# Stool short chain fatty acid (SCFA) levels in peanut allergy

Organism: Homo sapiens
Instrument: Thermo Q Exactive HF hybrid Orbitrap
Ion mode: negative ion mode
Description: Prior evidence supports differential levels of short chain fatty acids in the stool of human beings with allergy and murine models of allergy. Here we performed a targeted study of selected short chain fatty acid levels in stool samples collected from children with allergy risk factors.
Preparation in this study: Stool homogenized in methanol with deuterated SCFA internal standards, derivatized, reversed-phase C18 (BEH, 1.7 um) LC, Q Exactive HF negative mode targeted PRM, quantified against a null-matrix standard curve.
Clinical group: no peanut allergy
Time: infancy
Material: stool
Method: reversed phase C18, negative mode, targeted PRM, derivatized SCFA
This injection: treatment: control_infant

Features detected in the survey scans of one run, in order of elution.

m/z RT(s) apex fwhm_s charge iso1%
160.892 455 5.5e3 4 - -
475.861 455 6.1e3 16 - -
215.010 455 2.1e4 1 - -
270.101 455 8.4e3 3 - -
277.095 456 1.3e4 2 - -
155.071 456 6.3e3 23 - -
174.997 456 2.2e4 3 - -
235.991 456 1.6e4 3 - -
181.016 456 1.0e4 3 - -
207.985 456 6.6e3 4 - -
340.090 456 6.4e3 2 - -
206.057 456 1.3e4 3 - -
332.093 456 1.1e4 3 - -
204.937 456 7.3e3 63 - -
168.920 457 5.5e3 7 - -
174.915 457 2.2e4 3 - -
334.066 457 5.2e3 3 - -
289.891 457 5.1e3 6 - -
235.862 457 1.5e4 2 - -
424.819 457 1.1e4 54 - -
329.074 457 1.0e4 3 - -
418.847 457 5.4e3 13 - -
171.102 458 1.7e4 33 - -
339.912 458 8.0e3 6 - -
180.813 458 7.5e3 6 - -
300.920 458 7.3e3 33 - -
290.950 458 5.1e3 12 - -
154.927 458 5.5e3 5 - -
156.915 458 5.3e3 6 - -
205.012 458 5.2e3 11 - -
279.955 458 1.2e4 19 - -
367.907 458 1.1e4 58 - -
197.043 458 6.7e3 28 - -
199.939 459 5.5e3 5 - -
294.982 459 1.6e4 14 - -
165.931 459 8.7e3 8 - -
289.093 459 8.3e3 16 - -
207.984 459 7.1e3 7 - -
243.011 459 5.7e3 11 - -
220.913 459 5.6e3 10 - -
438.875 459 5.2e3 10 - -
219.000 459 7.0e3 52 - -
336.859 459 6.7e3 25 - -
190.975 459 6.3e3 9 - -
174.996 459 2.4e4 7 - -
235.990 459 1.7e4 7 - -
430.863 459 8.3e3 51 - -
180.812 459 8.2e3 19 - -
339.911 459 7.8e3 1 - -
323.939 459 6.8e3 10 - -
291.865 459 5.7e3 5 - -
160.892 459 5.1e3 4 - -
325.907 460 5.5e3 21 - -
488.895 460 5.1e3 14 - -
180.931 460 9.7e3 3 - -
354.897 461 5.5e3 11 - -
414.891 461 5.3e3 3 - -
391.889 461 5.3e3 21 - -
181.016 461 1.1e4 7 - -
363.889 461 6.6e3 18 - -
219.862 461 6.0e3 29 - -
161.884 461 5.4e3 4 - -
200.919 462 6.1e3 25 - -
231.956 462 5.6e3 17 - -
210.929 462 5.5e3 7 - -
367.072 462 1.4e4 2 - -
284.932 462 6.9e3 2 - -
189.113 463 1.0e4 26 - -
194.966 463 5.8e3 24 - -
342.825 463 5.5e3 3 - -
183.913 463 6.3e3 10 - -
156.895 463 5.1e3 1 - -
228.994 463 2.0e4 52 - -
232.764 463 1.1e4 61 - -
284.955 463 7.1e3 30 - -
394.842 463 5.2e3 3 - -
327.907 463 5.2e3 10 - -
301.031 464 5.4e3 14 - -
182.988 464 1.9e4 41 - -
235.862 464 1.6e4 7 - -
241.039 464 8.2e3 3 - -
230.986 464 6.7e3 25 - -
171.019 464 5.5e3 9 - -
168.923 464 3.0e4 66 - -
174.914 464 2.2e4 6 - -
164.835 464 1.1e4 63 - -
339.912 464 8.5e3 5 - -
223.028 464 6.0e3 2 - -
463.897 464 5.3e3 14 - -
222.886 464 5.2e3 2 - -
361.873 465 2.1e4 74 - -
264.935 465 1.5e4 61 - -
287.045 465 1.1e4 3 - -
234.762 465 8.4e3 40 - -
384.143 465 8.3e3 2 - -
185.968 465 7.9e3 4 - -
168.905 465 7.8e3 6 - -
294.986 465 6.7e3 7 - -
385.940 465 5.9e3 30 - -
363.876 465 5.5e3 3 - -
